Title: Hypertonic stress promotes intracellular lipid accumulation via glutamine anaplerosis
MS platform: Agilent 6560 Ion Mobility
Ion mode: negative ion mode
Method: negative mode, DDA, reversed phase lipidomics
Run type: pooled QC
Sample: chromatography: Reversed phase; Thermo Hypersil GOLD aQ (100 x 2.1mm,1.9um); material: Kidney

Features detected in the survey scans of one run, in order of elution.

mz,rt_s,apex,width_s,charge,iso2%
707.6030,672,4.2e3,13,-,-
807.6642,672,4.0e3,9,-,-
841.5212,672,1.1e4,11,-,-
740.5183,672,1.0e4,7,1,-
810.5530,672,6.5e3,9,1,-
756.5169,672,6.2e3,9,-,-
767.5397,672,6.2e3,10,-,-
901.5471,672,5.8e3,7,1,-
231.0869,672,5.0e3,14,-,-
563.2313,672,4.8e3,7,-,-
155.0711,672,4.4e3,16,-,-
185.0813,672,4.4e3,13,-,-
744.5492,672,4.2e3,6,-,-
613.3170,672,3.8e3,9,-,-
723.6118,672,3.6e3,11,-,-
805.4774,672,3.6e3,6,-,-
199.0067,672,3.5e3,9,-,-
767.6372,672,3.4e3,8,-,-
755.5067,672,3.4e3,8,-,-
579.5321,672,3.3e3,15,-,-
777.5487,673,1.0e4,6,-,-
758.5247,673,1.0e4,9,-,-
781.5095,673,7.1e3,9,-,-
721.6330,673,5.4e3,7,-,-
742.5395,673,4.4e3,8,-,-
754.5042,673,4.2e3,9,-,-
605.5505,673,4.1e3,15,-,-
663.5899,673,3.8e3,10,-,-
793.6638,673,3.4e3,12,-,-
723.6435,673,3.3e3,12,-,-
127.0398,673,4.9e3,13,-,-
665.5630,673,4.4e3,12,-,-
751.6302,673,4.1e3,12,-,-
712.4919,673,4.1e3,6,-,-
895.5381,673,3.8e3,5,-,-
702.5084,673,3.6e3,5,1,-
345.1558,673,3.4e3,9,-,-
871.5483,674,9.5e3,9,1,-
867.5382,674,9.3e3,19,1,-
809.5410,674,7.3e3,11,-,-
245.1026,674,5.3e3,10,-,-
679.5840,674,4.6e3,7,-,-
709.5985,674,4.2e3,6,1,-
933.5396,674,4.1e3,12,-,-
737.6271,674,4.0e3,11,-,-
129.0554,674,3.7e3,12,-,-
595.5287,675,7.7e3,8,-,-
504.3546,675,7.1e3,11,-,-
621.5451,675,4.8e3,14,-,-
649.5747,675,4.4e3,13,-,-
735.6455,675,3.5e3,13,-,-
734.4836,676,7.8e3,15,1,-
479.3522,676,6.0e3,13,-,-
918.5475,676,5.9e3,9,1,-
489.2714,676,5.0e3,16,-,-
900.5758,676,4.1e3,7,-,-
853.5676,676,4.0e3,15,-,-
837.6688,676,3.4e3,4,-,-
659.5156,676,3.4e3,7,-,-
551.5036,677,7.5e3,7,1,-
129.0190,677,7.3e3,8,-,-
565.5187,677,5.6e3,22,-,-
545.0279,677,3.3e3,5,-,-
692.4504,679,3.8e3,7,-,-
1449.0627,680,5.6e3,12,-,-
664.4186,680,4.7e3,9,-,-
694.4317,680,4.0e3,7,-,-
813.5371,682,7.1e3,9,1,-
786.5168,682,6.8e3,12,-,-
685.5293,683,5.9e3,9,1,-
1475.0694,683,5.1e3,9,1,53
1450.0622,683,4.2e3,13,1,-
363.0085,683,3.6e3,23,-,-
660.4604,683,7.8e3,18,1,-
411.0119,683,3.5e3,12,-,-
765.5101,686,3.5e3,10,-,-
781.5092,686,3.3e3,5,-,-
806.5013,687,4.6e3,17,-,-
1452.0312,687,4.0e3,8,1,49
688.4885,688,1.0e4,11,1,-
433.0112,688,3.5e3,17,-,-
651.0352,688,3.3e3,18,-,-
816.5031,689,6.0e3,11,-,-
1561.0359,689,4.5e3,7,1,-
1478.0440,689,6.6e3,14,1,46
804.5214,689,3.7e3,13,-,-
925.5067,689,3.6e3,9,1,-
1587.0486,690,6.3e3,10,1,-
1554.0748,692,3.3e3,23,1,66
1504.0576,693,8.9e3,17,1,41
842.5198,693,8.4e3,17,-,-
853.5677,693,3.7e3,15,-,-
791.5196,694,3.4e3,31,-,-
1613.0627,695,1.0e4,10,1,52
694.4316,695,6.4e3,10,1,-
664.4194,696,6.9e3,8,1,-
715.5106,696,4.1e3,22,-,-
693.4700,696,3.5e3,8,-,-
339.3261,697,9.4e3,7,1,-
951.5206,697,6.6e3,10,1,-
679.5767,698,3.4e3,14,-,-
842.5209,700,7.9e3,14,-,-
621.5801,700,4.0e3,31,-,-
783.5190,700,3.6e3,5,1,-
714.5064,701,8.1e3,31,-,-
726.5297,701,6.0e3,9,1,-
619.5663,702,5.5e3,26,1,-
1449.0195,704,4.1e3,10,1,54
848.5511,705,7.7e3,21,-,-
1501.0486,706,5.3e3,15,1,-
551.5337,706,3.6e3,9,-,-
623.5614,707,5.1e3,57,-,-
836.5304,707,3.9e3,6,-,-
563.4691,708,8.7e3,7,1,-
893.5548,708,7.6e3,9,1,-
809.5268,708,6.1e3,19,-,-
792.5306,708,5.1e3,20,1,-
813.5458,709,7.7e3,10,1,-
770.5140,710,8.5e3,11,-,-
868.5365,710,4.6e3,26,-,-
710.4771,710,4.3e3,7,1,-
817.5261,711,4.9e3,11,-,-
952.2330,711,4.0e3,6,1,-
660.4614,711,3.3e3,5,-,-
951.2331,712,4.2e3,6,-,-
838.5622,713,1.0e4,15,1,-
808.5261,713,9.9e3,4,-,-
839.5057,714,5.1e3,9,-,-
1527.0647,715,3.6e3,12,-,-
724.4970,715,3.5e3,16,-,-
1520.0531,716,3.5e3,16,1,-
1577.0808,717,5.5e3,9,1,-
1553.0782,717,3.6e3,17,1,-
918.5468,718,7.0e3,9,1,-
563.5398,718,5.4e3,13,1,-
1547.0719,718,4.2e3,9,-,-
1584.1027,718,3.5e3,11,1,-
1656.1190,718,3.5e3,6,1,-
1634.1190,719,8.7e3,7,1,51
896.5537,719,7.7e3,9,-,-
1603.0940,719,7.5e3,21,1,-
644.4653,719,4.2e3,8,-,-
742.5287,719,3.5e3,10,-,-
897.5522,720,7.9e3,15,1,-
1579.0916,720,7.5e3,10,1,76
778.5555,720,3.7e3,21,1,-
637.5752,720,3.6e3,51,-,-
821.5225,721,6.2e3,9,-,-
841.5220,722,7.2e3,20,-,-
1568.0795,722,3.5e3,9,1,-
700.4924,722,6.3e3,19,-,-
1605.1065,722,5.8e3,11,1,70
696.4965,723,1.0e4,8,1,-
508.4753,724,5.8e3,8,1,-
1537.0600,724,3.7e3,11,1,-
1523.0632,724,3.6e3,10,-,-
944.5631,724,3.4e3,9,-,-
895.5678,726,9.0e3,11,-,-
835.5642,726,6.5e3,11,-,-
1548.0783,726,6.0e3,17,1,60
1529.0783,726,4.7e3,23,-,-
1570.1017,726,4.1e3,12,1,-
1572.1181,727,6.6e3,7,1,50
1575.0868,727,3.7e3,15,-,-
646.4804,727,3.3e3,16,-,-
534.4886,727,8.6e3,6,1,-
1611.1043,727,8.5e3,7,1,59
1504.0668,727,8.4e3,10,1,-
1276.0418,727,6.2e3,7,1,52
1514.0749,727,4.7e3,10,-,-
1546.0831,727,4.6e3,18,-,-
1530.0784,728,9.7e3,9,1,-
1489.0693,728,8.2e3,10,1,56
1627.1011,728,4.0e3,14,1,67
1524.1032,729,3.8e3,13,1,-
1541.0973,730,7.6e3,10,1,-
1523.1038,731,6.7e3,13,-,-
1488.0621,731,6.5e3,7,-,-
848.5769,731,4.1e3,11,-,-
670.4815,732,5.6e3,17,-,-
1495.0665,732,4.8e3,11,-,-
902.5907,732,4.6e3,15,-,-
784.5162,733,9.7e3,23,-,-
677.6069,733,3.5e3,36,-,-
672.4959,733,3.4e3,13,-,-
822.5634,734,9.2e3,11,-,-
784.5429,734,6.5e3,8,-,-
1634.0806,734,4.7e3,12,-,-
927.5210,735,8.4e3,6,1,-
1555.0938,735,4.6e3,19,1,71
593.5511,735,3.9e3,7,-,-
1582.1065,736,4.3e3,7,-,-
906.6142,736,5.5e3,7,1,-
1446.0730,736,4.9e3,6,1,50
1480.0676,736,4.4e3,11,-,-
1565.0643,737,1.0e4,6,1,53
732.5112,737,9.6e3,6,-,-
920.5625,737,4.3e3,6,1,-
1608.1194,738,1.0e4,5,1,69
1667.1087,738,6.8e3,7,1,72
